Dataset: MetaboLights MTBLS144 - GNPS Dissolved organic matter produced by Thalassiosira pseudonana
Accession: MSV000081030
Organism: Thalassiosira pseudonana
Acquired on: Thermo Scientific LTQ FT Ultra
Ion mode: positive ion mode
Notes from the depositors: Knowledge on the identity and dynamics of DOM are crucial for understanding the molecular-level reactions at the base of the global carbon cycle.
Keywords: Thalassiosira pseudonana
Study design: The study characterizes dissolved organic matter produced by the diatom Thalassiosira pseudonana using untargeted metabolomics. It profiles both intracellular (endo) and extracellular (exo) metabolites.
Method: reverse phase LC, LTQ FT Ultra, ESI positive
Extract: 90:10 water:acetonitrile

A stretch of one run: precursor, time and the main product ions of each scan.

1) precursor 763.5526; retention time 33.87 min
       m/z     Height
---------------------
   694.608        619
   634.769        241
   626.752       1000
   592.510        224
   559.031        294
   481.547        332
   480.990        205
   475.495        218
   371.394        185
   346.411        177

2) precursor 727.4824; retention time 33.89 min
       m/z     Height
---------------------
   670.256        156
   658.843        781
   658.247        441
   642.317        632
   641.279       1000
   601.216        225
   590.804        310
   572.505        266
   523.888        195
   377.335        143

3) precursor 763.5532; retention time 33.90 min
       m/z     Height
---------------------
   717.573        182
   695.605        408
   694.486       1000
   637.383        176
   626.554        496
   618.852        273
   610.802        366
   568.694        318
   510.950        182
   391.419        176

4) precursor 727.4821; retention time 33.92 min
       m/z     Height
---------------------
   689.659        532
   659.755        404
   658.623        625
   642.368        803
   641.456        850
   640.774        438
   600.992       1000
   590.836        456
   453.541        443
   447.157        479

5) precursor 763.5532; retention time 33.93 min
       m/z     Height
---------------------
   719.480        288
   704.525        547
   694.537        204
   687.811        229
   646.756        220
   636.512        195
   627.961       1000
   626.778        517
   609.892        336
   570.493        199

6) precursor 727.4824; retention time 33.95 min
       m/z     Height
---------------------
   682.205        519
   680.808        451
   659.663        338
   658.787        518
   658.077        618
   643.256        375
   642.486        910
   641.279       1000
   590.874        554
   422.910        418

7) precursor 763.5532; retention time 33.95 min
       m/z     Height
---------------------
   716.610        272
   695.448        472
   694.769        774
   658.433        529
   627.967        411
   626.625       1000
   625.868        553
   491.682        255
   490.712        536
   442.818        485

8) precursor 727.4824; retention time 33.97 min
       m/z     Height
---------------------
   680.854        315
   659.151        290
   658.563       1000
   654.648        328
   641.329        729
   591.936        350
   590.771        229
   542.322        192
   523.848        422
   464.856        438

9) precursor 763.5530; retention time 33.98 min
       m/z     Height
---------------------
   717.245        175
   694.557       1000
   674.040        239
   648.205        191
   637.457        184
   627.789        370
   624.008        166
   580.573        287
   558.746        634
   216.891        190

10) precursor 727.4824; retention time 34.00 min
       m/z     Height
---------------------
   680.778       1000
   667.398        713
   659.654        618
   643.116        491
   641.868        412
   641.333        894
   609.470        505
   600.916        489
   591.050        877
   463.924        444

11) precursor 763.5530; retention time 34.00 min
       m/z     Height
---------------------
   716.894        191
   694.655        429
   649.063        242
   636.383        205
   627.917        130
   626.664       1000
   583.574        150
   549.661        140
   490.749        270
   414.855        194

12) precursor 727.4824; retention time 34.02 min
       m/z     Height
---------------------
   704.487        177
   680.540        174
   658.747       1000
   655.062        302
   642.100        298
   641.229        394
   621.588        148
   591.010        425
   590.421        556
   588.582        266

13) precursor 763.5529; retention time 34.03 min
       m/z     Height
---------------------
   737.443        117
   718.207        328
   704.913        150
   695.914        123
   695.409        422
   694.497       1000
   677.607        221
   636.582        207
   626.778        521
   569.983        197

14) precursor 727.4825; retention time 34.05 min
       m/z     Height
---------------------
   680.310        332
   658.227        271
   643.386        266
   642.288        613
   641.338       1000
   610.255        214
   591.556        203
   590.736        530
   522.821        193
   453.853        232

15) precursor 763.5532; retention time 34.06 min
       m/z     Height
---------------------
   695.572        159
   694.802       1000
   636.655        227
   627.682        274
   626.532        274
   607.316        273
   560.044        257
   506.166        215
   500.469        198
   491.867        230

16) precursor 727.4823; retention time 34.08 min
       m/z     Height
---------------------
   672.450        316
   668.322        368
   659.697        281
   658.653        940
   642.459        846
   601.841        633
   599.912        309
   590.851       1000
   557.974        356
   522.606        571

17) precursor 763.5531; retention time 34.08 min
       m/z     Height
---------------------
   717.510        276
   695.872        351
   695.315        930
   694.468        733
   660.582        294
   626.648       1000
   491.878        312
   491.023        310
   445.051        267
   282.004        286

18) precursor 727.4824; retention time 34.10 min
       m/z     Height
---------------------
   684.411        155
   680.606        148
   659.900        213
   655.347        300
   642.397        287
   641.419       1000
   590.635        355
   563.232        191
   531.830        149
   456.087        208

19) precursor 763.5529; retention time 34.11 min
       m/z     Height
---------------------
   716.925        142
   695.160        344
   694.517       1000
   655.549        199
   626.704        370
   583.261        128
   579.093        126
   559.761        180
   515.432        125
   490.555        155

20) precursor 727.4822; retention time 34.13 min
       m/z     Height
---------------------
   680.677       1000
   659.940        548
   643.377        696
   642.170        682
   641.248        919
   590.993        646
   590.481        753
   514.987        534
   481.438        393
   414.424        339

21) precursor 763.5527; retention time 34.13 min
       m/z     Height
---------------------
   717.400        166
   716.676        439
   694.515       1000
   682.378        151
   663.528        156
   644.534        249
   627.451        283
   607.276        398
   518.001        225
   482.332        270

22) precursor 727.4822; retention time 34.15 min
       m/z     Height
---------------------
   727.489        346
   682.286        329
   659.539        230
   658.793        626
   656.128        459
   645.801        274
   642.367        526
   641.281       1000
   599.541        426
   592.032        416

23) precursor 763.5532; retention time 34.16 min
       m/z     Height
---------------------
   697.083       1000
   695.897        311
   694.798        941
   676.401        273
   626.694        214
   618.888        336
   566.829        302
   559.649        236
   490.741        441
   359.369        245

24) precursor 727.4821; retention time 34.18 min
       m/z     Height
---------------------
   680.801        320
   660.177        164
   658.998        273
   642.379        844
   641.273       1000
   609.174        147
   590.429        190
   583.470        157
   523.556        282
   291.864        216

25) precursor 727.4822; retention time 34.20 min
       m/z     Height
---------------------
   681.585        318
   659.665        266
   658.918        378
   658.407        479
   646.475        162
   642.170       1000
   641.121        649
   591.656        236
   590.474        515
   523.093        416

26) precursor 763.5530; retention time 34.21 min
       m/z     Height
---------------------
   705.259        198
   694.530       1000
   662.944        127
   647.610        254
   627.956        128
   627.278        428
   626.603        454
   558.711        201
   500.980        115
   490.693        271

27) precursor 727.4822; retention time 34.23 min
       m/z     Height
---------------------
   680.487        336
   658.634        845
   642.051       1000
   641.264        838
   632.238        409
   608.872        220
   601.003        198
   591.177        559
   479.328        196
   461.071        301

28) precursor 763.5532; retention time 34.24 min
       m/z     Height
---------------------
   716.848        148
   694.673        215
   677.493        148
   636.275        131
   626.631       1000
   558.585        180
   524.746        125
   423.512        133
   313.081        122
   310.844        173

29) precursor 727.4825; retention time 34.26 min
       m/z     Height
---------------------
   680.583        446
   673.508        234
   659.074        369
   642.434        221
   641.291       1000
   617.593        407
   591.965        482
   590.571        346
   552.300        270
   473.010        356

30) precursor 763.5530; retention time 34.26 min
       m/z     Height
---------------------
   734.235        641
   703.670        256
   696.005        250
   694.646        491
   677.894        325
   626.648       1000
   602.268        189
   566.259        191
   530.764        220
   491.089        199

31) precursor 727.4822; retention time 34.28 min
       m/z     Height
---------------------
   680.651       1000
   668.914        318
   659.533        787
   658.691        757
   642.750        240
   641.300        576
   600.716        824
   523.981        455
   480.535        217
   455.170        237

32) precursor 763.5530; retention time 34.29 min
       m/z     Height
---------------------
   706.832        304
   696.095        422
   694.977       1000
   693.931        388
   636.553        409
   626.784        854
   608.570        373
   577.753        375
   558.759        312
   393.306        330

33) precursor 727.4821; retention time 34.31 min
       m/z     Height
---------------------
   680.499        581
   667.330        166
   658.636        373
   642.414       1000
   641.464        594
   600.010        166
   599.461        314
   590.673        340
   578.097        152
   481.091        368

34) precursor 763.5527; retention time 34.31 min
       m/z     Height
---------------------
   716.763        196
   696.262        200
   695.649        264
   694.607        919
   677.639        202
   676.319        419
   626.616       1000
   557.226        339
   490.969        208
   430.981        347

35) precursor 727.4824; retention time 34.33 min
       m/z     Height
---------------------
   670.478        288
   658.440        779
   657.909        291
   641.273       1000
   611.529        295
   601.644        718
   591.477        374
   590.680        933
   462.366        605
   389.076        326

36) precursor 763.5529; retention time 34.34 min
       m/z     Height
---------------------
   717.203        334
   695.524        375
   694.659       1000
   693.437        581
   637.505        510
   626.390        585
   517.453        272
   508.909        360
   500.368        304
   364.181        798

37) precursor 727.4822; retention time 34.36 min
       m/z     Height
---------------------
   704.376        219
   682.535        159
   681.200        198
   658.872        306
   656.263        211
   641.452       1000
   611.010        332
   600.510        305
   590.439        278
   547.631        184

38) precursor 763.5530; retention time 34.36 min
       m/z     Height
---------------------
   694.638        570
   635.597        705
   628.868        367
   627.923        374
   626.683       1000
   620.367        367
   543.758        656
   539.267        398
   508.901        425
   344.142        429

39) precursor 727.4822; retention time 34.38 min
       m/z     Height
---------------------
   680.560        361
   659.814        400
   658.706       1000
   641.148        344
   601.034        434
   590.891        180
   544.657        170
   453.246        156
   415.948        216
   315.190        151

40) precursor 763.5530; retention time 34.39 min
       m/z     Height
---------------------
   717.666        552
   716.819        696
   709.339        472
   695.648        521
   694.628        492
   663.143        692
   626.417       1000
   604.076        505
   563.545        403
   502.078        773

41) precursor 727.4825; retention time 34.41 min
       m/z     Height
---------------------
   682.254        517
   680.784        816
   659.821        569
   658.819        709
   644.396        376
   642.431        932
   641.478       1000
   601.397        637
   590.772        625
   476.136        392

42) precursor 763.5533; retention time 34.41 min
       m/z     Height
---------------------
   695.526        579
   694.689        482
   664.552        547
   637.124        534
   627.506        254
   626.850        542
   591.553        253
   558.726        652
   490.971        254
   415.041       1000

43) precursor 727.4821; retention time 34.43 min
       m/z     Height
---------------------
   691.486        309
   681.737        368
   680.586        498
   658.943        381
   658.383        708
   642.366       1000
   641.387        268
   590.699        531
   575.488        210
   530.807        238

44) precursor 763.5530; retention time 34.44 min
       m/z     Height
---------------------
   733.897        476
   694.586        378
   678.572        261
   664.624        331
   636.873        294
   626.720       1000
   559.574        284
   491.552        269
   490.414        324
   394.468        438

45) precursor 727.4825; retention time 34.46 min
       m/z     Height
---------------------
   669.424        542
   658.676       1000
   643.573        427
   642.287        318
   641.462        554
   601.709        550
   591.910        367
   590.755        521
   576.771        263
   373.833        270

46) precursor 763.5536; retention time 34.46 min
       m/z     Height
---------------------
   718.486        223
   695.209        323
   694.352        494
   663.183        346
   636.344        348
   634.474        205
   627.698       1000
   626.857        599
   626.287        259
   607.276        214

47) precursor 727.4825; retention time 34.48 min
       m/z     Height
---------------------
   680.812        325
   659.773       1000
   658.801        261
   656.586        310
   655.061        432
   641.089        687
   591.448        726
   590.521        395
   489.407        363
   463.546        249

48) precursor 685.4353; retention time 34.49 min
       m/z     Height
---------------------
   649.970        130
   638.821        164
   631.463        178
   616.560       1000
   615.675        437
   572.471        135
   564.742        187
   548.549        992
   375.905        267
   341.025        193

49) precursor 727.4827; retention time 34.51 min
       m/z     Height
---------------------
   681.502        401
   662.911        338
   659.147        243
   658.558        422
   641.342       1000
   600.663        474
   598.253        255
   590.631        711
   556.593        334
   464.729        224

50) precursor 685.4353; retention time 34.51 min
       m/z     Height
---------------------
   649.904        154
   638.724        185
   617.792        169
   616.555       1000
   615.743        150
   558.692        339
   548.716        786
   421.937        285
   412.966        204
   385.416        219

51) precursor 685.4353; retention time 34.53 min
       m/z     Height
---------------------
   639.045        515
   616.639       1000
   615.720        518
   572.841        347
   549.936        290
   548.511        752
   547.677        462
   490.709        320
   433.095        333
   429.670        397

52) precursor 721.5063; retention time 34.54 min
       m/z     Height
---------------------
   652.860        907
   651.594        803
   595.431        450
   594.914        390
   583.747        562
   537.181        417
   507.066        527
   467.359        609
   454.270        784
   447.762       1000

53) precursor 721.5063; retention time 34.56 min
       m/z     Height
---------------------
   674.646        623
   652.286        306
   587.708        369
   584.669        326
   583.700       1000
   536.471        208
   469.242        504
   468.147        293
   403.052        205
   327.164        328

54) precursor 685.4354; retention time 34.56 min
       m/z     Height
---------------------
   638.811        295
   616.734       1000
   616.214        170
   600.481        182
   549.733        526
   548.693        689
   512.519        171
   429.255        162
   412.748        434
   341.293        270

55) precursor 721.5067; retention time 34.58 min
       m/z     Height
---------------------
   674.616        150
   653.698        150
   652.729        230
   651.549        276
   576.780        561
   575.577        278
   574.623       1000
   573.565        777
   506.605        152
   428.190        167

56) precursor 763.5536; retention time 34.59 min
       m/z     Height
---------------------
   717.643        482
   716.584        757
   694.544       1000
   689.444        245
   619.630        544
   618.729        434
   616.616        746
   548.895        540
   548.361        444
   480.862        336
